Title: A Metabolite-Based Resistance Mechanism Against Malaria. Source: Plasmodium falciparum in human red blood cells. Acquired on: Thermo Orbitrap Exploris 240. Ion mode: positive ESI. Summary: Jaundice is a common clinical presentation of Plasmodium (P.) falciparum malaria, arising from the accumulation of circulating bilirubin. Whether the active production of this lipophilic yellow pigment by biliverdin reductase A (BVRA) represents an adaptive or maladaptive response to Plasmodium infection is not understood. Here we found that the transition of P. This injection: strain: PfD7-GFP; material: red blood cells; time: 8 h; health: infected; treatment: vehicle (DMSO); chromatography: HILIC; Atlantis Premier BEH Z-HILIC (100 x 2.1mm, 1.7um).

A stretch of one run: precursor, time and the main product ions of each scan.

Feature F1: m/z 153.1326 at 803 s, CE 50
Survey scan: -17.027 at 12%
m/z: 89.097 136.106 153.133
I(rel): 999 267 47

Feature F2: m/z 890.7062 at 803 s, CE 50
m/z: 654.357 725.131 877.692 767.448 497.214
I(rel): 999 868 763 752 670

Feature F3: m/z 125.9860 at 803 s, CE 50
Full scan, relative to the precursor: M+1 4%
m/z: 108.045 84.960 70.772 79.701 42.594
I(rel): 999 777 625 571 545

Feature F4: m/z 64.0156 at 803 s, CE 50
m/z: 53.722
I(rel): 999

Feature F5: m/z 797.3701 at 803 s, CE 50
m/z: 623.082 786.156
I(rel): 999 977

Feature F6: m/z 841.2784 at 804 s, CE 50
m/z: 838.730 767.449 833.408 832.593
I(rel): 999 978 936 796

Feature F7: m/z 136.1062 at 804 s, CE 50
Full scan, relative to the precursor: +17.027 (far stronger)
m/z: 89.097 136.106 119.035
I(rel): 999 300 36

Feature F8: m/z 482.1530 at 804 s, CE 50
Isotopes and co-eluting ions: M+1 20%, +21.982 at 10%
m/z: 86.253 51.842 303.575 57.722 155.851 93.905 106.924
I(rel): 999 954 914 889 866 809 792

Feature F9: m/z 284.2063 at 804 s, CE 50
m/z: 148.372 50.943 267.100 148.796 158.739
I(rel): 999 990 831 793 748

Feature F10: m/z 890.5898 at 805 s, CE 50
m/z: 654.359 553.316 767.437 808.401 655.364 594.285 666.595
I(rel): 999 747 729 604 564 533 527

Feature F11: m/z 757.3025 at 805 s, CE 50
m/z: 414.851
I(rel): 999

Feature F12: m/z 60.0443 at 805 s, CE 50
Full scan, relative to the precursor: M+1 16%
m/z: 60.044 43.018 42.034 40.641
I(rel): 999 355 21 12

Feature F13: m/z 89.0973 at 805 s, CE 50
m/z: 89.097 59.060 72.081 43.763
I(rel): 999 120 109 55

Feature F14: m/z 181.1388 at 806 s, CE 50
m/z: 74.079 76.126 89.885
I(rel): 999 558 530

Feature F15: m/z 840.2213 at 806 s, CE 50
m/z: 110.071 290.227 230.827 334.394 709.882
I(rel): 999 505 479 422 383

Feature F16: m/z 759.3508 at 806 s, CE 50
m/z: 110.072 84.081 238.274 714.749
I(rel): 999 714 310 304

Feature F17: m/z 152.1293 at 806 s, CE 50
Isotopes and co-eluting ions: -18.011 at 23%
m/z: 88.094 89.098 129.506 67.244 50.343
I(rel): 999 254 157 139 137

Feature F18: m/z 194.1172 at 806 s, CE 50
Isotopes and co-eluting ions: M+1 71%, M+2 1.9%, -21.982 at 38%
m/z: 135.044 194.117 58.065 107.049 178.976
I(rel): 999 490 247 158 63

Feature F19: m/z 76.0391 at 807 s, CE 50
m/z: 76.039 54.116 54.865
I(rel): 999 635 592

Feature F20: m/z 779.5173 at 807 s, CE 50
m/z: 779.524 566.238 402.568 708.223
I(rel): 999 986 926 847

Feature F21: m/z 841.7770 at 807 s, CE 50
m/z: 767.447 656.895 426.207
I(rel): 999 679 600

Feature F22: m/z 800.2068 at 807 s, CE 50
m/z: 110.072 84.081 426.968 288.360 135.062 482.356 307.324
I(rel): 999 460 320 306 293 289 270

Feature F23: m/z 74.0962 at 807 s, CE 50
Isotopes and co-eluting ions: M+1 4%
m/z: 74.096 46.065
I(rel): 999 112

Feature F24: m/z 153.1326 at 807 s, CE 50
m/z: 89.097 136.106 153.134
I(rel): 999 247 47

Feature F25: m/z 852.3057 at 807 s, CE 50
m/z: 110.071 129.102 760.245 371.075
I(rel): 999 340 233 214

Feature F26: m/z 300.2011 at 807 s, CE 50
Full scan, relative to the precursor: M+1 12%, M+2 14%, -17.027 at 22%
m/z: 186.525 89.276 62.834
I(rel): 999 949 945

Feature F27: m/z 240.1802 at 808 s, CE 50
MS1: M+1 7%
m/z: 84.653 133.473
I(rel): 999 883

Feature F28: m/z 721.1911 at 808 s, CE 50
m/z: 110.071 92.926 517.925 84.080 367.734 405.129
I(rel): 999 395 360 354 333 318

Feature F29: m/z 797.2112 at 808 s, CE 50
m/z: 794.807 654.362 436.769
I(rel): 999 594 550

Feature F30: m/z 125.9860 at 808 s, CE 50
m/z: 108.044 84.960 74.046
I(rel): 999 462 364

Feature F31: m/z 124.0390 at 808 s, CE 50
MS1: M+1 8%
m/z: 124.039 80.049
I(rel): 999 147

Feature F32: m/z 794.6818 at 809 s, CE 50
m/z: 550.644 299.529 94.844 124.870 87.042
I(rel): 999 969 918 837 812

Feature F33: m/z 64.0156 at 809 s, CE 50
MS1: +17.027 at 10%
m/z: 50.371 43.597 50.181 46.054 45.542
I(rel): 999 938 738 733 687

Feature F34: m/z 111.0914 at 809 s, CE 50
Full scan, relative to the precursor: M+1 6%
m/z: 111.092 70.065
I(rel): 999 187

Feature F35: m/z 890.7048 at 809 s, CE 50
m/z: 654.362 876.224 497.208 538.221 768.464 487.267
I(rel): 999 499 459 433 393 388

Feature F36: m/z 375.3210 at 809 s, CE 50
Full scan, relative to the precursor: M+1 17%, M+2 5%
m/z: 263.513 53.553 51.253 174.233 186.432 96.461 295.464 52.422
I(rel): 999 953 946 888 876 860 853 840

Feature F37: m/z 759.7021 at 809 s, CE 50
m/z: 110.071 84.081 86.096 129.102 489.519 470.413 198.884
I(rel): 999 762 505 349 336 314 314

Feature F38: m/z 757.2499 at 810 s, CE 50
m/z: 755.200 627.850 622.933 425.279
I(rel): 999 758 735 729

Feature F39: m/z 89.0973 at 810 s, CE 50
m/z: 89.098 74.785 52.571 40.743
I(rel): 999 102 99 96

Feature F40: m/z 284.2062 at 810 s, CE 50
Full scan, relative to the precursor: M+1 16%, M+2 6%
m/z: 228.428 80.675 89.282 64.385
I(rel): 999 629 629 595

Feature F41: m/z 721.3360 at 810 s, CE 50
m/z: 110.071 84.081 94.062 491.430 569.802 164.992 86.096 253.222
I(rel): 999 596 401 373 372 359 352 327

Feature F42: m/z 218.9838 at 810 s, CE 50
m/z: 136.931 111.466 121.239 77.819
I(rel): 999 746 710 695

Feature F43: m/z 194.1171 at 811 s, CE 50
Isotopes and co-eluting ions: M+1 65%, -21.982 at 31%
m/z: 135.044 194.118 107.049 58.065 176.071
I(rel): 999 663 268 267 63

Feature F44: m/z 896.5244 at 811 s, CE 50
m/z: 690.264 860.175 702.291 584.259 844.276 616.367 484.832 622.192 603.132 456.826 485.282 476.686 428.495 526.008
I(rel): 999 929 920 885 864 844 824 791 786 774 761 758 731 729

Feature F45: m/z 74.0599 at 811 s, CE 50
m/z: 46.065 74.060
I(rel): 999 47

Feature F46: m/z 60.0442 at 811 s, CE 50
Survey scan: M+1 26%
m/z: 60.044 43.018 42.034
I(rel): 999 406 22

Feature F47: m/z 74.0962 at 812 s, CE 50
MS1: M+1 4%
m/z: 74.096 46.065
I(rel): 999 104

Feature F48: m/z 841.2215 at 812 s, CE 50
m/z: 654.359 838.724 759.406 837.830 553.312 578.311 775.443
I(rel): 999 607 473 460 444 423 391

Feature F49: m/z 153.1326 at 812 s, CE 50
m/z: 89.097 136.106 116.051 96.975 107.099
I(rel): 999 244 150 146 138

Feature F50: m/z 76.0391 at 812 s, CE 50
m/z: 76.039 50.327 72.345 48.343 46.872 56.260
I(rel): 999 925 895 842 763 716

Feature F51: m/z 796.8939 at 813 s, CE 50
m/z: 767.443 654.349 449.078
I(rel): 999 708 649

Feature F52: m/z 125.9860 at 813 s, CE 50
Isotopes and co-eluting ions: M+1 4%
m/z: 108.045 84.960 122.865 41.005 82.980
I(rel): 999 526 502 422 419

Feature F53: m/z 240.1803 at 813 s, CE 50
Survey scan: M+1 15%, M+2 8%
m/z: 83.516 154.832 83.592 83.142
I(rel): 999 973 961 956

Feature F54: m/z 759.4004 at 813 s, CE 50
m/z: 110.071 84.081 86.096 120.080 422.781 147.010 739.889 102.075 100.948 89.122
I(rel): 999 654 379 371 314 301 292 291 288 270

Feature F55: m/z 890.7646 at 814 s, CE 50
m/z: 767.431 526.493 854.200
I(rel): 999 795 788

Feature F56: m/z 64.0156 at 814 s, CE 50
m/z: 56.484 45.492
I(rel): 999 932

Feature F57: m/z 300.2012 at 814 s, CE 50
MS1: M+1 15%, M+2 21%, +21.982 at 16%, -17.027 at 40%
m/z: 118.014 173.216
I(rel): 999 790

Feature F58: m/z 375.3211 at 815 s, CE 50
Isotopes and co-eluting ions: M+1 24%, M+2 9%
m/z: 228.435 66.069 102.584 128.619 123.859 92.709
I(rel): 999 866 836 826 810 763

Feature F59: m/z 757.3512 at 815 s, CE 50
m/z: 434.546 460.356 621.452 570.529 741.091 513.267 660.071 560.854 586.556 474.863 425.454 431.651 456.902 433.982
I(rel): 999 756 748 730 718 703 686 685 636 626 622 616 613 607

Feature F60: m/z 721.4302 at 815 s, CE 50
m/z: 551.907 468.817
I(rel): 999 969

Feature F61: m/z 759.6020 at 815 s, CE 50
m/z: 643.902 92.890 273.176 143.105
I(rel): 999 914 914 839

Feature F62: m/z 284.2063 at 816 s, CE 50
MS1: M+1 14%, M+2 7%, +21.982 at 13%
m/z: 108.056 54.905 94.549 180.760
I(rel): 999 908 796 771

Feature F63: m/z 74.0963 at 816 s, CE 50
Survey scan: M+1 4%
m/z: 74.096 46.065
I(rel): 999 114

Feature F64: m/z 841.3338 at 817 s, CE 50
m/z: 654.351 838.846 787.080 505.786 561.582 506.170
I(rel): 999 884 847 841 831 819

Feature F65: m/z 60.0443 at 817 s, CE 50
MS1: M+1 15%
m/z: 60.044 43.018 42.034
I(rel): 999 368 23

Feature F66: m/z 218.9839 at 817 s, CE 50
m/z: 154.942 65.039 121.029 136.931 69.987
I(rel): 999 811 688 628 524

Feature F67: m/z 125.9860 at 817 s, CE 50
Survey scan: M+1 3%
m/z: 108.044 84.960 67.797 102.116 66.368 42.832
I(rel): 999 781 684 567 547 521

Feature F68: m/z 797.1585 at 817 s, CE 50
m/z: 674.543 566.342
I(rel): 999 898

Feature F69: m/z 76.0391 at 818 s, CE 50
m/z: 76.039 71.496 48.938 54.968 43.410 46.149
I(rel): 999 794 746 701 670 639

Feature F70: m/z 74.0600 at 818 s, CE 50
m/z: 46.065 74.060
I(rel): 999 61

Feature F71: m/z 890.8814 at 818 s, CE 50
m/z: 654.359 767.449 768.451 467.184
I(rel): 999 837 593 478

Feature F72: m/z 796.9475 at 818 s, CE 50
m/z: 487.257 415.693 469.184
I(rel): 999 863 779

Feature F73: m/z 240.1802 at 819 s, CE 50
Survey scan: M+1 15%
m/z: 98.581 86.869 77.847 92.333 212.630
I(rel): 999 985 948 930 923

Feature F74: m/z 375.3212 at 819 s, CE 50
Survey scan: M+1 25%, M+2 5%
m/z: 119.806 287.215
I(rel): 999 855

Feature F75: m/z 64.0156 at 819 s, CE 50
m/z: 51.767
I(rel): 999

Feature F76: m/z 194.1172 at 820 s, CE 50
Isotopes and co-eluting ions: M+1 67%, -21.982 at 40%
m/z: 135.044 194.117 58.065 107.049 95.078
I(rel): 999 543 346 290 77

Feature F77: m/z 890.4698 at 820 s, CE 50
m/z: 767.438 694.330 867.496
I(rel): 999 823 768

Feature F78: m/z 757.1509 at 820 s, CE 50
m/z: 679.355
I(rel): 999

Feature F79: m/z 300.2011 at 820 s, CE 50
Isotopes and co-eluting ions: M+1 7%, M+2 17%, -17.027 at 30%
m/z: 165.154 91.048 198.831 147.007
I(rel): 999 945 939 919

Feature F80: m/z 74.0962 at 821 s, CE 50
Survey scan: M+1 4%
m/z: 74.096 46.065
I(rel): 999 109

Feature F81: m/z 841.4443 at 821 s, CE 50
m/z: 654.358 619.251 603.671 643.173 584.922
I(rel): 999 730 616 605 576

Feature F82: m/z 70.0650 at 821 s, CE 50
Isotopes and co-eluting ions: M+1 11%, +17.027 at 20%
m/z: 70.065 47.503
I(rel): 999 35

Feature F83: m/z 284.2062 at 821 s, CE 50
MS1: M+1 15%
m/z: 51.119 240.100 197.708 211.331 51.549
I(rel): 999 970 917 825 770

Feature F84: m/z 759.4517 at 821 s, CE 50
m/z: 110.071 84.081 120.081 208.060 205.171 88.925
I(rel): 999 871 452 445 413 369

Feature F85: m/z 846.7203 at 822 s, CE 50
m/z: 110.071 120.081 129.103 98.016
I(rel): 999 377 205 184

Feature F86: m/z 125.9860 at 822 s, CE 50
m/z: 108.045 84.960 70.749 88.303 50.705 47.124 111.477
I(rel): 999 700 526 512 511 463 463

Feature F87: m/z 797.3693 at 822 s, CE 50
m/z: 654.365
I(rel): 999

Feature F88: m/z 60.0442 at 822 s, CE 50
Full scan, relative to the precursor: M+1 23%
m/z: 60.044 43.018 42.034 42.608
I(rel): 999 326 28 11

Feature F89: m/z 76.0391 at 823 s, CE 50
m/z: 65.009 60.455 63.100 57.687 51.566 51.222
I(rel): 999 948 893 822 809 771

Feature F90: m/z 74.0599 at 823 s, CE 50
m/z: 46.065 74.060
I(rel): 999 54

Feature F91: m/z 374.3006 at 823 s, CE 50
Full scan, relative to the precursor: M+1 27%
m/z: 211.828 54.083 331.368 282.195
I(rel): 999 939 916 895
